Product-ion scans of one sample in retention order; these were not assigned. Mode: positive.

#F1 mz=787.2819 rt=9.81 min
peaks = [(356.1666,18),(508.2030,36),(509.1949,29),(512.3124,18),(709.3729,19),(759.8854,18),(771.2441,26),(773.7954,24),(782.4744,27),(783.5175,71),(784.0457,51),(784.5109,21),(785.5977,65),(787.2752,100)]

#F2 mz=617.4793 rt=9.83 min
peaks = [(240.2688,21),(305.2160,22),(311.9413,20),(349.2709,14),(351.9685,16),(458.2961,13),(485.3775,13),(522.4767,20),(523.1034,15),(540.0051,17),(552.4142,13),(572.0784,16),(615.5249,31),(617.4786,100)]

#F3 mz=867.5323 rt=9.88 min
peaks = [(583.2622,25),(584.2830,13),(606.4097,9),(716.7776,9),(724.9758,9),(758.6051,11),(809.7208,9),(824.3200,10),(864.0740,29),(864.2712,30),(864.6022,17),(865.2761,16),(865.7154,15),(867.5244,100)]

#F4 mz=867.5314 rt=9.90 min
peaks = [(344.1552,9),(583.2609,19),(591.2647,9),(611.3046,10),(613.4810,13),(855.8904,9),(863.6044,14),(864.0747,10),(864.2895,18),(864.7140,20),(864.8508,11),(865.2659,14),(865.7780,12),(867.5312,100)]

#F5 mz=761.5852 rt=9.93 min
peaks = [(295.1945,3),(483.3876,3),(505.3529,16),(583.4689,10),(584.4714,9),(692.6205,7),(693.6007,5),(722.5447,4),(738.6159,3),(757.7783,3),(758.0364,3),(758.6478,9),(759.5066,100),(761.5824,60)]

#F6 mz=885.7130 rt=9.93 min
peaks = [(377.3077,8),(550.2691,8),(613.4778,8),(615.4910,13),(627.4458,11),(629.4800,11),(630.4811,8),(781.4809,14),(852.6341,10),(881.6542,15),(882.6995,19),(882.9615,14),(883.7077,100),(885.7246,70)]

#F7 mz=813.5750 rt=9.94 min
peaks = [(150.1317,100),(151.1277,30),(243.1428,28),(291.2261,35),(366.7220,32),(651.4379,31),(787.7958,27),(788.8160,31),(799.2856,49),(809.5145,27),(809.7979,43),(810.0474,30),(811.4863,42),(811.6829,70)]

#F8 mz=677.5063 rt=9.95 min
peaks = [(315.1469,3),(348.2480,5),(417.2732,4),(419.2882,3),(435.2862,14),(436.2822,7),(545.4694,4),(590.4770,12),(591.4790,13),(659.4971,4),(660.4991,5),(674.6890,3),(675.5070,6),(677.5093,100)]

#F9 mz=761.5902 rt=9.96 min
peaks = [(505.3446,13),(506.3549,10),(551.5090,5),(552.5125,3),(583.4738,12),(584.4686,4),(692.6163,8),(747.4952,3),(757.7654,5),(758.6354,4),(758.6663,7),(759.5048,100),(759.9206,4),(761.5889,81)]

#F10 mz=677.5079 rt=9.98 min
peaks = [(348.2540,4),(382.4264,1),(417.2664,1),(435.2841,10),(436.2849,2),(465.1998,1),(544.4872,3),(572.4598,2),(590.4774,9),(591.4791,4),(659.5062,1),(673.6655,1),(675.5476,2),(677.5079,100)]

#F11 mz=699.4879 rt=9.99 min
peaks = [(265.1797,13),(287.1917,19),(395.2600,14),(427.2510,56),(428.2439,25),(555.5350,12),(634.5306,13),(639.5505,12),(669.4797,49),(670.4911,17),(696.6859,13),(697.5485,20),(697.9758,14),(699.4946,100)]

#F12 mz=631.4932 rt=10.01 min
peaks = [(165.1354,1),(313.2787,3),(319.2271,15),(320.2323,3),(323.7027,1),(375.2540,6),(376.2569,3),(492.0289,1),(492.7362,1),(531.4321,1),(619.4153,1),(628.5823,1),(629.5379,4),(631.4923,100)]

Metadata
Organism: Cyanobacteria
Mass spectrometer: microTOF LC
Preparation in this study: Crude extracts and 75% and 100% MeOH fractions after C8 chromatography; analysed by LC-MS on a microTOF LC instrument.
Study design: Extracts of freshwater cyanobacteria strains from a culture collection were profiled by LC-MS. Crude extracts and selected fractions (75% and 100% MeOH) after C8 chromatography were analysed. No explicit comparison is designed.
Run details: method: microTOF LC; setting: freshwater; material: culture extract
Project: Freshwater Cyanobacteria Crudes and Fractions University of Hawaii at Manoa
Tags: Freshwater Cyanobacteria
Accession: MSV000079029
